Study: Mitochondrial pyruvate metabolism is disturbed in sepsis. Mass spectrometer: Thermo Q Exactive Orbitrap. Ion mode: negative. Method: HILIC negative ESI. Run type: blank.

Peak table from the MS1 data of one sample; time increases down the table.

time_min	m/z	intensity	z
6.33	202.987	9.9e5	-
6.33	353.942	9.3e5	-
6.33	257.924	7.2e5	-
6.33	211.919	6.2e5	-
6.33	411.934	5.9e5	-
6.33	447.902	5.8e5	-
6.33	448.899	5.7e5	-
6.33	370.921	4.9e5	-
6.33	369.923	4.5e5	-
6.33	393.962	4.4e5	-
6.33	410.937	3.3e5	-
6.33	289.895	3.3e5	-
6.41	161.046	8.9e6	-
6.42	113.024	2.6e6	-
6.50	161.046	7.6e6	-
6.57	157.091	4.5e6	-
6.64	274.029	1.1e6	-
6.64	179.073	9.8e5	-
6.64	239.094	7.0e5	-
6.64	273.031	6.1e5	-
6.64	139.081	5.3e5	-
6.64	156.088	5.2e5	-
6.64	261.075	3.1e5	-
6.66	156.085	2.0e6	-
6.66	112.098	1.2e6	-
6.66	138.074	4.7e5	-
6.67	155.079	4.4e5	-
6.71	161.046	8.2e6	-
6.71	210.999	1.0e6	-
6.82	183.898	4.4e5	-
6.86	113.024	2.3e6	-
6.86	308.170	3.8e5	-
6.87	304.957	4.1e5	-
6.87	384.965	3.3e5	-
6.90	308.207	3.2e5	-
6.94	113.024	2.3e6	-
6.95	98.061	5.3e5	-
6.96	184.896	9.3e5	-
7.02	113.024	2.2e6	-
7.02	354.175	3.7e5	-
7.09	113.024	2.3e6	-
7.10	132.067	5.5e5	-
7.14	190.108	3.1e5	-
7.17	113.025	2.0e6	-
7.18	115.921	4.1e6	-
7.28	280.175	6.2e5	-
7.29	115.921	4.6e6	-
7.29	139.040	3.9e5	-
7.33	385.963	3.5e5	-
7.34	140.108	2.9e6	-
7.43	115.921	4.9e6	-
7.50	141.019	3.6e5	-
7.54	161.046	8.3e6	-
7.58	115.921	5.4e6	-
7.58	176.093	3.2e5	-
7.61	322.185	1.7e6	-
7.63	234.981	3.4e5	-
7.65	187.010	3.6e5	-
7.66	115.921	6.3e6	-
7.73	161.046	7.6e6	-
7.76	161.046	8.1e6	-
7.76	115.921	6.2e6	-
7.76	262.165	1.0e6	-
7.78	306.191	4.0e5	-
7.79	316.121	7.5e5	-
7.80	161.046	8.4e6	-
7.80	115.921	7.1e6	-
7.91	161.046	8.3e6	-
7.95	115.921	7.5e6	-
7.99	141.019	3.2e5	-
8.03	318.227	1.2e6	-
8.06	161.046	7.7e6	-
8.06	174.947	3.7e5	-
8.06	234.969	3.4e5	-
8.08	115.921	9.9e6	-
8.08	161.046	9.6e6	-
8.08	345.274	3.5e5	-
8.08	234.970	3.3e5	-
8.10	346.294	3.6e5	-
8.12	301.129	4.1e5	-
8.18	115.921	8.9e6	-
8.23	113.024	2.7e6	-
8.26	158.119	6.8e6	-
8.26	338.199	5.2e5	-
8.27	300.126	3.8e6	-
8.29	236.992	5.7e5	-
8.29	173.104	3.2e5	-
8.30	159.122	5.9e5	-
8.31	161.046	8.7e6	-
8.32	115.921	1.0e7	-
8.33	213.078	5.5e5	-
8.34	115.921	1.1e7	-
8.38	234.981	3.1e5	-
8.39	115.921	1.1e7	-
8.39	239.871	5.2e5	-
8.39	301.126	3.4e5	-
8.41	202.145	3.7e5	-
8.42	236.870	4.6e5	-
8.43	240.870	1.2e6	-
8.43	118.927	1.2e6	-
8.43	238.869	8.6e5	-
8.43	172.134	8.5e5	-
8.43	237.871	7.6e5	-
8.44	201.025	3.7e6	-
8.44	178.973	1.4e6	-
8.44	156.001	7.3e5	-
8.46	305.022	8.3e5	-
8.47	213.078	5.8e5	-
8.47	203.023	5.6e5	-
8.48	161.046	8.2e6	-
8.48	220.898	3.8e5	-
8.49	127.997	3.2e5	-
8.51	156.999	5.1e5	-
8.51	334.079	4.1e5	-
8.52	280.167	4.9e5	-
8.53	134.895	3.4e5	-
8.54	234.872	8.0e5	-
8.54	234.969	3.7e5	-
8.54	381.008	3.1e5	-
8.55	242.872	4.7e5	-
8.57	194.906	3.3e5	-
8.58	213.908	1.4e6	-
8.58	299.005	1.4e6	-
8.58	401.129	1.0e6	-
8.58	283.027	7.4e5	-
8.58	240.121	6.4e5	-
8.58	435.946	4.6e5	-
8.58	234.981	3.2e5	-
8.59	172.958	1.7e6	-
8.59	222.953	4.5e5	-
8.59	261.028	4.2e5	-
8.60	171.986	3.0e5	-
8.61	221.955	7.1e5	-
8.61	95.025	3.2e5	-
8.62	223.020	2.9e6	-
8.62	213.078	5.3e5	-
8.62	238.948	5.3e5	-
8.62	295.910	4.9e5	-
8.62	287.993	3.3e5	-
8.63	317.980	5.3e5	-
8.63	176.960	3.8e5	-
8.63	239.945	3.5e5	-
8.64	99.009	1.7e6	-
8.64	156.991	9.6e5	-
8.65	114.934	2.1e6	-
8.65	142.020	1.9e6	-
8.66	218.006	6.1e5	-
8.66	191.984	4.4e5	-
8.66	234.970	3.3e5	-
8.67	316.977	6.5e6	-
8.67	399.979	1.6e6	-
8.67	270.942	9.3e5	-
8.67	161.914	7.7e5	-
8.67	262.970	7.5e5	-
8.67	240.968	6.7e5	-
8.67	192.945	5.5e5	-
8.67	320.950	5.0e5	-
8.67	362.001	3.6e5	-
8.68	335.077	8.0e5	-
8.68	263.968	6.1e5	-
8.68	204.965	4.9e5	-
8.68	272.952	3.6e5	-
8.69	235.978	3.1e6	-
8.69	237.950	1.1e6	-
8.69	175.962	6.8e5	-
8.69	400.976	4.9e5	-
8.69	481.982	4.2e5	-
8.69	319.952	3.8e5	-
8.69	361.003	3.6e5	-
8.69	276.985	3.1e5	-
8.69	177.958	3.0e5	-
8.70	217.003	9.4e6	-
8.70	212.910	7.2e5	-
8.70	183.027	6.0e5	-
8.70	202.026	4.8e5	-
8.70	201.038	4.8e5	-
8.70	213.078	4.7e5	-
8.70	300.983	4.0e5	-
8.70	234.969	3.7e5	-
8.70	90.924	3.6e5	-
8.70	188.017	3.5e5	-
8.70	202.949	3.0e5	-
8.71	219.978	1.4e6	-
8.71	290.952	1.0e6	-
8.71	199.028	4.7e5	-
8.71	345.970	3.5e5	-
8.72	190.949	1.3e6	-
8.72	89.926	7.2e5	-
8.72	237.977	4.2e5	-
8.72	288.898	3.2e5	-
8.73	317.975	9.9e6	1
8.73	318.973	2.3e6	-
8.73	398.981	1.4e6	-
8.73	192.955	4.1e5	-
8.73	344.972	3.4e5	-
8.74	208.950	6.5e6	1
8.74	271.939	5.8e6	-
8.74	191.947	1.4e6	-
8.74	237.974	1.2e6	-
8.74	207.952	7.0e5	-
8.74	233.994	6.8e5	-
8.74	236.979	6.3e5	-
8.74	320.970	3.6e5	-
8.75	301.980	4.6e5	-
8.75	223.950	3.3e5	-
8.76	279.001	5.1e5	-
8.76	412.932	4.3e5	-
8.76	167.035	3.7e5	-
8.77	238.968	2.8e6	-
8.77	218.980	1.6e6	-
8.77	368.152	1.4e6	1
8.77	220.976	6.2e5	-
8.77	291.988	4.6e5	-
8.77	205.963	4.3e5	-
8.77	249.977	3.4e5	-
8.77	264.965	3.4e5	-
8.78	161.046	9.2e6	-
8.79	209.004	4.0e5	-
8.82	127.001	5.6e6	1
8.82	318.227	5.3e6	1
8.82	304.212	1.4e6	1
8.82	288.217	3.1e5	-
8.84	213.078	4.2e5	-
8.84	211.929	6.4e6	1
8.84	293.931	1.4e6	-
8.84	189.882	1.3e6	-
8.84	294.183	1.2e6	1
8.84	184.906	6.4e5	-
8.84	128.871	5.2e5	-
8.84	272.136	4.5e5	-
8.84	153.924	3.6e5	-
8.84	127.874	3.3e5	-
8.85	210.931	3.0e6	1
8.85	187.885	2.2e6	-
8.85	270.139	6.7e5	-
8.85	295.928	4.4e5	-
8.86	195.934	3.8e5	-
8.87	298.141	1.0e6	-
8.87	321.230	8.6e5	1
8.87	124.895	3.1e5	-
8.88	116.972	1.8e6	-
8.88	72.993	1.7e6	-
8.88	130.957	7.8e5	-
8.88	163.840	6.1e5	-
8.88	165.837	5.7e5	-
8.88	214.924	5.0e5	-
8.88	232.087	4.1e5	-
8.88	292.095	4.1e5	-
8.88	294.110	3.5e5	-
8.88	300.138	3.3e5	-
8.88	292.933	3.3e5	-
8.89	118.970	6.0e5	-
8.89	197.022	5.7e5	-
8.89	125.892	4.6e5	-
8.89	234.084	3.5e5	-
8.90	115.921	1.1e7	-
8.90	194.095	1.5e6	-
8.90	212.926	7.0e5	-
8.90	196.092	5.1e5	-
8.90	160.999	4.8e5	-
8.90	215.032	4.7e5	-
8.91	346.294	7.3e5	-
8.93	338.141	6.2e5	-
8.94	183.066	5.6e5	-
9.00	155.035	3.7e5	-
9.01	138.074	2.7e6	-
9.01	174.113	2.0e6	-
9.01	171.028	1.5e6	-
9.01	138.077	7.5e5	-
9.01	171.020	3.9e5	-
9.04	221.083	1.2e6	-
9.05	232.996	4.9e5	-
9.05	188.129	4.7e5	-
9.06	137.068	5.5e5	-
9.07	345.274	7.2e5	-
9.09	161.046	1.0e7	-
9.09	131.035	5.1e6	-
9.09	223.061	6.2e5	-
9.09	199.022	5.7e5	-
9.09	165.056	5.3e5	-
9.09	141.014	3.7e5	-
9.10	181.051	5.1e5	-
9.11	185.043	5.5e6	-
9.11	146.046	1.9e6	-
9.11	153.056	1.7e6	-
9.11	178.973	1.2e6	-
9.11	147.020	1.1e6	-
9.11	123.009	5.5e5	-
9.11	164.072	4.3e5	-
9.11	195.051	3.3e5	-
9.12	128.035	2.3e6	-
9.12	145.062	1.5e6	-
9.12	267.045	5.2e5	-
9.12	132.030	4.2e5	-
9.12	155.035	3.6e5	-
9.13	94.981	3.6e6	-
9.15	229.069	3.8e5	-
9.20	102.056	3.5e5	-
9.23	96.970	7.6e6	-
9.23	92.975	4.3e5	-
9.23	155.035	3.5e5	-
9.24	100.004	7.4e5	-
9.24	201.038	6.1e5	-
9.24	119.025	4.7e5	-
9.25	157.012	1.5e6	-
9.26	143.021	4.0e5	-
9.28	156.005	3.3e5	-
9.29	183.066	6.8e5	-
9.29	218.898	3.6e5	-
9.33	173.104	3.8e5	-
9.35	78.959	1.4e6	-
9.36	183.066	6.9e5	-
9.36	173.045	4.8e5	-
9.36	155.035	4.0e5	-
9.37	105.019	8.1e5	-
9.37	118.933	3.2e5	-
9.39	171.103	5.6e5	-
9.39	214.900	3.3e5	-
9.40	303.236	3.5e5	-
9.41	239.871	5.2e5	-
9.43	155.035	3.3e5	-
9.44	217.899	3.2e5	-
9.46	146.966	4.0e5	-
9.50	302.232	1.8e6	-
9.51	240.870	1.3e6	-
9.51	125.024	9.6e5	-
9.51	115.920	6.2e5	-
9.51	301.130	3.3e5	-
9.52	119.035	1.0e7	-
9.52	169.062	1.1e6	-
9.52	206.906	4.4e5	-
9.52	200.903	4.0e5	-
9.53	167.035	5.4e5	-
9.54	183.066	6.9e5	-
9.54	220.898	4.9e5	-
9.56	123.028	4.6e5	-
9.59	155.035	3.8e5	-
9.60	111.020	3.0e5	-
9.61	236.870	5.0e5	-
9.61	238.869	9.1e5	-
9.61	242.872	5.1e5	-
9.63	161.894	8.2e5	-
9.64	349.196	3.2e5	-
9.65	183.066	6.0e5	-
9.67	164.895	8.7e5	-
9.67	234.872	7.8e5	-
9.68	237.871	8.7e5	-
9.68	274.129	7.6e5	-
9.69	127.015	5.4e5	-
9.70	119.035	9.7e6	-
9.70	156.895	1.3e6	-
9.70	227.148	5.9e5	-
9.70	173.093	3.5e5	-
9.71	183.066	6.1e5	-
9.77	130.944	9.8e6	-
9.77	310.105	5.7e5	-
9.78	162.893	2.2e6	-
9.78	160.893	1.5e6	-
9.78	158.893	7.6e5	-
9.79	199.022	6.1e5	-
9.81	155.035	4.8e5	-
9.82	130.944	9.8e6	-
9.82	161.046	9.0e6	-
9.82	96.970	6.9e6	-
9.82	226.144	4.6e6	-
9.82	202.903	8.4e5	-
9.82	203.904	4.6e5	-
9.82	216.853	3.1e5	-
9.86	110.025	7.1e5	-
9.86	120.038	4.6e5	-
9.87	161.046	8.9e6	-
9.87	111.009	1.8e6	-
9.87	201.904	7.0e5	-
9.87	183.066	6.9e5	-
9.87	204.904	1.0e6	-
9.88	159.894	1.4e6	-
9.89	117.929	4.7e6	-
9.89	171.030	1.3e6	-
9.89	137.024	1.1e6	-
9.89	229.069	3.8e5	-
9.90	185.007	6.7e5	-
9.95	144.967	5.7e5	-
9.96	186.046	3.9e5	-
9.97	130.944	1.0e7	-
9.97	130.051	6.9e5	-
9.97	193.050	3.5e5	-
9.98	161.046	9.3e6	-
9.98	125.024	1.0e6	-
9.98	183.066	6.6e5	-
9.98	76.012	4.5e5	-
9.98	155.035	4.1e5	-
9.99	170.015	3.8e5	-
10.00	251.014	6.6e5	-
10.01	136.040	1.2e6	-
10.05	155.035	4.0e5	-
10.08	213.038	1.7e6	-
10.08	162.020	9.8e5	-
10.08	183.066	6.0e5	-
10.08	163.004	3.9e5	-
10.09	98.025	7.9e5	-
